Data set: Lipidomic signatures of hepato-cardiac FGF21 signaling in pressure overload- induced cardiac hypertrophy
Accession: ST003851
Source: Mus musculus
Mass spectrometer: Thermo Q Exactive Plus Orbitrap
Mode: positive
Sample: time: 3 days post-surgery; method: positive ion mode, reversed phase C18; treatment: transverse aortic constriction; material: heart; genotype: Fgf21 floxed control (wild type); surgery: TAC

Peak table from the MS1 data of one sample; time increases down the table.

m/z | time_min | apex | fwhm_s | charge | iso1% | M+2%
616.4633 | 18.50 | 2.9e5 | 194 | - | - | -
474.3425 | 18.50 | 1.6e5 | 152 | - | - | -
402.2483 | 18.50 | 1.5e5 | 183 | - | - | -
529.4142 | 18.50 | 1.1e5 | 139 | - | - | -
1237.1775 | 18.50 | 8.5e4 | 3 | 1 | 95 | -
466.4102 | 18.50 | 7.1e4 | 112 | - | - | -
704.5156 | 18.51 | 1.9e5 | 168 | - | - | -
167.1066 | 18.51 | 8.9e4 | 139 | - | - | -
372.3105 | 18.51 | 8.4e4 | 122 | - | - | -
286.3100 | 18.53 | 2.5e5 | 229 | - | - | -
508.3481 | 18.53 | 7.9e4 | 134 | - | - | -
486.3555 | 18.54 | 3.3e5 | 160 | - | - | -
444.2954 | 18.54 | 1.9e5 | 185 | - | - | -
392.2637 | 18.54 | 1.9e5 | 234 | - | - | -
320.2063 | 18.54 | 1.6e5 | 187 | - | - | -
723.5307 | 18.54 | 1.4e5 | 152 | - | - | -
193.1223 | 18.54 | 8.7e4 | 148 | - | - | -
500.3221 | 18.54 | 8.5e4 | 125 | - | - | -
304.2115 | 18.54 | 8.2e4 | 130 | - | - | -
455.3875 | 18.54 | 7.7e4 | 90 | - | - | -
546.4002 | 18.55 | 1.7e5 | 184 | - | - | -
546.3636 | 18.55 | 9.9e4 | 151 | - | - | -
350.2532 | 18.55 | 7.2e4 | 103 | - | - | -
419.2832 | 18.57 | 7.5e4 | 115 | - | - | -
433.2987 | 18.57 | 7.3e4 | 122 | - | - | -
572.4370 | 18.58 | 3.6e5 | 190 | 1 | 30 | -
362.2529 | 18.58 | 2.4e5 | 219 | - | - | -
448.3266 | 18.58 | 1.8e5 | 167 | - | - | -
432.3318 | 18.58 | 9.0e4 | 137 | - | - | -
487.3589 | 18.58 | 8.9e4 | 124 | - | - | -
532.3847 | 18.58 | 8.8e4 | 123 | - | - | -
661.4928 | 18.58 | 8.5e4 | 130 | - | - | -
540.5352 | 18.58 | 7.7e4 | 129 | - | - | -
705.5186 | 18.58 | 7.5e4 | 106 | - | - | -
544.3848 | 18.58 | 7.5e4 | 112 | - | - | -
476.3581 | 18.58 | 7.3e4 | 111 | - | - | -
384.3468 | 18.58 | 6.9e4 | 123 | - | - | -
486.3063 | 18.58 | 6.8e4 | 103 | - | - | -
502.3370 | 18.60 | 1.5e5 | 169 | - | - | -
600.4686 | 18.60 | 8.7e4 | 126 | - | - | -
244.1905 | 18.61 | 8.5e4 | 137 | - | - | -
543.4556 | 18.63 | 9.6e4 | 117 | - | - | -
392.2870 | 18.63 | 9.5e4 | 122 | - | - | -
516.4275 | 18.67 | 2.9e5 | 122 | 1 | 18 | -
404.2639 | 18.67 | 2.8e5 | 222 | - | - | -
488.3216 | 18.67 | 1.6e5 | 167 | - | - | -
462.3423 | 18.67 | 8.9e4 | 145 | - | - | -
484.3843 | 18.68 | 3.7e5 | 174 | - | - | -
418.2795 | 18.68 | 3.1e5 | 222 | - | - | -
530.4431 | 18.68 | 1.5e5 | 132 | - | - | -
584.4736 | 18.68 | 8.7e4 | 122 | - | - | -
678.4790 | 18.68 | 8.5e4 | 122 | - | - | -
604.4059 | 18.68 | 8.0e4 | 105 | - | - | -
548.3429 | 18.68 | 7.8e4 | 118 | - | - | -
348.2011 | 18.68 | 7.5e4 | 126 | - | - | -
765.5778 | 18.70 | 8.2e5 | 156 | - | - | -
634.4527 | 18.70 | 1.1e5 | 154 | - | - | -
532.3483 | 18.70 | 1.0e5 | 152 | - | - | -
267.1588 | 18.71 | 9.6e4 | 149 | - | - | -
779.5932 | 18.71 | 7.4e4 | 64 | - | - | -
459.3614 | 18.73 | 8.7e4 | 85 | - | - | -
336.2005 | 18.73 | 7.5e4 | 124 | - | - | -
304.1752 | 18.73 | 7.2e4 | 125 | - | - | -
500.3711 | 18.74 | 1.9e5 | 167 | - | - | -
168.1018 | 18.74 | 1.4e5 | 137 | - | - | -
472.3562 | 18.74 | 9.6e4 | 87 | - | - | -
560.3792 | 18.74 | 9.2e4 | 137 | - | - | -
458.3407 | 18.74 | 8.7e4 | 73 | - | - | -
253.1432 | 18.74 | 7.3e4 | 128 | - | - | -
440.3578 | 18.76 | 3.4e5 | 347 | - | - | -
473.3771 | 18.76 | 3.2e5 | 105 | - | - | -
516.3321 | 18.76 | 2.4e5 | 170 | - | - | -
372.2739 | 18.76 | 1.6e5 | 188 | - | - | -
153.0909 | 18.76 | 1.3e5 | 168 | - | - | -
339.3444 | 18.76 | 1.2e5 | 65 | - | - | -
556.4422 | 18.76 | 1.1e5 | 139 | - | - | -
237.1483 | 18.76 | 8.7e4 | 125 | - | - | -
522.3638 | 18.76 | 7.8e4 | 122 | - | - | -
308.1853 | 18.76 | 7.3e4 | 130 | - | - | -
529.4399 | 18.77 | 3.9e5 | 110 | - | - | -
266.2435 | 18.77 | 1.4e5 | 105 | - | - | -
356.2429 | 18.77 | 1.3e5 | 166 | - | - | -
548.3794 | 18.77 | 1.1e5 | 152 | - | - | -
617.4665 | 18.77 | 9.7e4 | 149 | - | - | -
648.4619 | 18.77 | 9.4e4 | 106 | - | - | -
658.5105 | 18.77 | 7.9e4 | 133 | - | - | -
590.3902 | 18.77 | 7.4e4 | 104 | - | - | -
500.3588 | 18.77 | 7.2e4 | 116 | - | - | -
209.1171 | 18.77 | 6.9e4 | 130 | - | - | -
402.3210 | 18.77 | 6.8e4 | 118 | - | - | -
501.4084 | 18.78 | 1.0e6 | 123 | 1 | 33 | -
487.3927 | 18.78 | 7.2e5 | 123 | - | - | -
238.2123 | 18.78 | 2.5e5 | 124 | - | - | -
252.2279 | 18.78 | 2.5e5 | 124 | - | - | -
434.3109 | 18.78 | 2.4e5 | 219 | 1 | 24 | -
476.3216 | 18.78 | 2.4e5 | 222 | - | - | -
490.3372 | 18.78 | 2.2e5 | 222 | 1 | 26 | -
358.2586 | 18.78 | 1.9e5 | 236 | - | - | -
502.3737 | 18.78 | 1.6e5 | 152 | - | - | -
428.3005 | 18.78 | 1.2e5 | 167 | - | - | -
400.3054 | 18.78 | 8.6e4 | 150 | - | - | -
562.3587 | 18.78 | 8.3e4 | 122 | - | - | -
441.3718 | 18.78 | 7.1e4 | 79 | - | - | -
764.5745 | 18.80 | 1.6e6 | 154 | - | - | -
515.4243 | 18.80 | 8.7e5 | 123 | - | - | -
424.4872 | 18.80 | 6.0e5 | 236 | - | - | -
420.2952 | 18.80 | 2.5e5 | 222 | - | - | -
416.3003 | 18.80 | 2.1e5 | 219 | - | - | -
506.3324 | 18.80 | 1.4e5 | 183 | - | - | -
518.3689 | 18.80 | 1.1e5 | 136 | - | - | -
250.1435 | 18.80 | 7.6e4 | 140 | - | - | -
389.2726 | 18.80 | 7.5e4 | 121 | - | - | -
534.3276 | 18.80 | 7.1e4 | 108 | - | - | -
400.2690 | 18.81 | 1.6e5 | 168 | - | - | -
488.3580 | 18.81 | 1.3e5 | 152 | - | - | -
418.2433 | 18.81 | 7.8e4 | 137 | - | - | -
480.3168 | 18.81 | 7.1e4 | 117 | - | - | -
660.4895 | 18.82 | 2.3e5 | 158 | - | - | -
315.2310 | 18.82 | 1.9e5 | 109 | - | - | -
329.2473 | 18.82 | 1.4e5 | 98 | - | - | -
699.5959 | 18.82 | 7.9e4 | 99 | - | - | -
456.2955 | 18.82 | 6.8e4 | 104 | - | - | -
211.1934 | 18.84 | 1.3e6 | 126 | 1 | 11 | 36
402.2846 | 18.84 | 2.9e5 | 222 | - | - | -
488.3959 | 18.84 | 2.4e5 | 136 | - | - | -
472.3270 | 18.84 | 1.2e5 | 154 | - | - | -
388.3054 | 18.84 | 8.0e4 | 122 | - | - | -
564.3743 | 18.84 | 7.9e4 | 135 | - | - | -
197.1171 | 18.84 | 7.3e4 | 128 | - | - | -
392.2275 | 18.84 | 6.8e4 | 114 | - | - | -
614.4842 | 18.85 | 1.2e5 | 154 | - | - | -
516.3530 | 18.85 | 1.1e5 | 152 | - | - | -
478.3375 | 18.85 | 9.7e4 | 148 | - | - | -
501.3995 | 18.85 | 9.3e4 | 111 | - | - | -
374.2168 | 18.85 | 8.0e4 | 122 | - | - | -
506.3689 | 18.85 | 7.4e4 | 121 | - | - | -
338.3409 | 18.87 | 4.3e5 | 96 | - | - | -
430.3160 | 18.87 | 1.7e5 | 184 | 1 | 42 | -
458.3111 | 18.87 | 1.5e5 | 205 | - | - | -
416.2146 | 18.87 | 9.7e4 | 136 | - | - | -
530.3690 | 18.87 | 9.5e4 | 130 | - | - | -
155.1065 | 18.87 | 8.9e4 | 132 | - | - | -
235.1690 | 18.87 | 7.3e4 | 124 | - | - | -
171.1014 | 18.87 | 7.2e4 | 125 | - | - | -
528.4108 | 18.89 | 3.7e5 | 156 | - | - | -
647.4587 | 18.89 | 2.1e5 | 168 | - | - | -
445.1197 | 18.89 | 1.2e5 | 14 | - | - | -
211.1328 | 18.89 | 1.1e5 | 153 | - | - | -
263.0812 | 18.89 | 9.1e4 | 58 | - | - | -
371.1007 | 18.89 | 8.8e4 | 12 | - | - | -
442.3162 | 18.89 | 8.6e4 | 137 | - | - | -
517.3356 | 18.89 | 8.0e4 | 122 | - | - | -
578.3899 | 18.89 | 7.7e4 | 112 | - | - | -
225.2090 | 18.90 | 1.4e6 | 114 | 1 | 13 | 33
390.2845 | 18.90 | 2.3e5 | 215 | - | - | -
181.1222 | 18.90 | 9.6e4 | 140 | - | - | -
506.4203 | 18.90 | 6.8e4 | 96 | - | - | -
239.2246 | 18.91 | 5.9e5 | 112 | 1 | 13 | 35
414.2847 | 18.91 | 1.2e5 | 154 | - | - | -
372.2376 | 18.91 | 1.0e5 | 151 | - | - | -
479.3924 | 18.91 | 9.2e4 | 146 | - | - | -
576.3744 | 18.91 | 8.9e4 | 151 | - | - | -
792.5697 | 18.93 | 8.0e4 | 113 | - | - | -
167.1177 | 18.94 | 3.5e5 | 225 | - | - | -
245.1646 | 18.94 | 9.5e4 | 127 | - | - | -
246.2425 | 18.94 | 8.8e4 | 154 | - | - | -
329.1048 | 18.94 | 7.7e4 | 29 | - | - | -
298.2220 | 18.94 | 7.7e4 | 116 | - | - | -
346.3098 | 18.96 | 9.3e5 | 5 | 1 | 25 | -
473.2642 | 18.96 | 5.2e5 | 5 | 1 | 25 | -
374.3410 | 18.96 | 3.9e5 | 5 | - | - | -
348.3254 | 18.96 | 3.8e5 | 5 | - | - | -
230.2475 | 18.96 | 2.8e5 | 239 | - | - | -
153.1385 | 18.96 | 2.7e5 | 222 | - | - | -
443.3048 | 18.96 | 2.0e5 | 9 | - | - | -
429.2890 | 18.96 | 1.9e5 | 8 | - | - | -
550.6286 | 18.96 | 1.4e5 | 154 | 1 | 50 | -
376.3567 | 18.96 | 1.4e5 | 5 | - | - | -
185.1647 | 18.96 | 1.3e5 | 10 | - | - | -
346.3464 | 18.96 | 1.2e5 | 147 | - | - | -
169.1334 | 18.96 | 1.1e5 | 151 | - | - | -
343.2948 | 18.96 | 1.1e5 | 6 | - | - | -
157.1698 | 18.96 | 9.8e4 | 7 | - | - | -
243.0190 | 18.96 | 9.1e4 | 11 | - | - | -
372.3467 | 18.96 | 8.6e4 | 137 | - | - | -
415.2734 | 18.96 | 7.7e4 | 19 | - | - | -
514.5345 | 18.98 | 9.3e5 | 13 | 1 | 37 | -
486.5030 | 18.98 | 8.5e5 | 12 | 1 | 39 | -
458.4714 | 18.98 | 6.8e5 | 7 | 1 | 32 | -
242.2838 | 18.98 | 3.0e5 | 210 | - | - | -
284.3307 | 18.98 | 3.0e5 | 6 | - | - | -
180.1018 | 18.98 | 2.7e5 | 7 | - | - | -
228.1048 | 18.98 | 2.7e5 | 64 | - | - | -
542.5660 | 18.98 | 2.6e5 | 45 | 1 | 41 | -
270.3151 | 18.98 | 2.5e5 | 229 | - | - | -
326.3782 | 18.98 | 2.4e5 | 7 | - | - | -
298.3463 | 18.98 | 2.4e5 | 7 | - | - | -
176.1280 | 18.98 | 2.2e5 | 31 | - | - | -
228.2683 | 18.98 | 2.0e5 | 6 | - | - | -
251.1962 | 18.98 | 1.3e5 | 5 | - | - | -
300.3256 | 18.98 | 9.3e4 | 5 | - | - | -
256.2995 | 18.98 | 9.0e4 | 142 | - | - | -
312.3618 | 18.98 | 8.9e4 | 7 | - | - | -
400.3783 | 18.98 | 7.6e4 | 123 | - | - | -
267.2276 | 19.00 | 1.9e5 | 8 | - | - | -
365.1051 | 19.00 | 1.2e5 | 6 | - | - | -
195.1212 | 19.00 | 7.7e4 | 15 | - | - | -
242.1205 | 19.00 | 7.5e4 | 5 | - | - | -
251.2326 | 19.00 | 7.2e4 | 6 | - | - | -
184.1809 | 19.04 | 1.8e6 | 5 | - | - | -
231.2178 | 19.04 | 9.8e5 | 4 | - | - | -
261.2284 | 19.04 | 8.0e5 | 4 | 1 | 14 | -
210.1964 | 19.04 | 2.7e5 | 10 | - | - | -
157.1084 | 19.04 | 2.2e5 | 9 | - | - | -
198.9568 | 19.04 | 1.9e5 | 4 | - | - | -
197.1763 | 19.04 | 1.9e5 | 6 | - | - | -
213.2073 | 19.04 | 1.8e5 | 5 | - | - | -
219.2179 | 19.04 | 1.5e5 | 4 | - | - | -
204.2201 | 19.04 | 1.4e5 | 5 | - | - | -
160.1808 | 19.04 | 1.3e5 | 6 | - | - | -
352.8975 | 19.04 | 1.1e5 | 8 | - | - | -
162.1601 | 19.04 | 1.0e5 | 6 | - | - | -
261.1307 | 19.04 | 1.0e5 | 30 | - | - | -
430.9140 | 19.05 | 9.5e5 | 9 | - | - | -
362.9261 | 19.05 | 7.6e5 | 9 | - | - | -
498.9017 | 19.05 | 5.9e5 | 9 | 1 | 7 | -
566.8895 | 19.05 | 5.2e5 | 7 | 1 | 9 | -
702.8644 | 19.05 | 3.9e5 | 7 | 1 | 10 | -
634.8770 | 19.05 | 3.6e5 | 7 | - | - | -
158.9641 | 19.05 | 3.0e5 | 11 | - | - | -
770.8519 | 19.05 | 2.5e5 | 7 | - | - | -
208.0870 | 19.05 | 1.8e5 | 8 | - | - | -
838.8394 | 19.05 | 1.7e5 | 5 | - | - | -
242.9254 | 19.05 | 1.6e5 | 9 | - | - | -
294.9388 | 19.05 | 1.5e5 | 9 | - | - | -
420.8851 | 19.05 | 1.3e5 | 10 | - | - | -
488.8728 | 19.05 | 1.1e5 | 9 | - | - | -
164.9206 | 19.05 | 1.1e5 | 19 | - | - | -
556.8607 | 19.05 | 1.1e5 | 9 | - | - | -
446.8880 | 19.05 | 1.1e5 | 9 | - | - | -
447.9042 | 19.05 | 1.0e5 | 15 | - | - | -
624.8486 | 19.05 | 9.8e4 | 7 | - | - | -
378.9003 | 19.05 | 9.7e4 | 9 | - | - | -
906.8268 | 19.05 | 9.5e4 | 5 | - | - | -
583.8795 | 19.05 | 7.8e4 | 9 | - | - | -
692.8355 | 19.05 | 7.7e4 | 9 | - | - | -
515.8921 | 19.05 | 7.3e4 | 9 | - | - | -
157.1336 | 19.05 | 7.1e4 | 9 | - | - | -
174.1602 | 19.07 | 1.8e5 | 9 | - | - | -
608.8777 | 19.07 | 1.5e5 | 7 | - | - | -
540.8904 | 19.07 | 8.8e4 | 9 | - | - | -
210.0851 | 19.07 | 8.4e4 | 8 | - | - | -
172.0944 | 19.08 | 1.5e5 | 24 | - | - | -
173.2013 | 19.12 | 8.3e4 | 17 | - | - | -
217.1047 | 19.20 | 2.3e5 | 41 | 1 | 11 | -
212.2121 | 19.22 | 1.1e5 | 25 | - | - | -
156.0421 | 19.27 | 3.0e5 | 37 | - | - | -
453.1675 | 19.33 | 1.0e5 | 29 | - | - | -
195.1228 | 19.55 | 1.3e5 | 32 | - | - | -
195.1228 | 19.64 | 1.4e5 | 6 | - | - | -
195.1228 | 19.76 | 1.4e5 | 7 | - | - | -
195.1227 | 19.81 | 1.3e5 | 3 | - | - | -
195.1228 | 19.89 | 1.4e5 | 5 | - | - | -
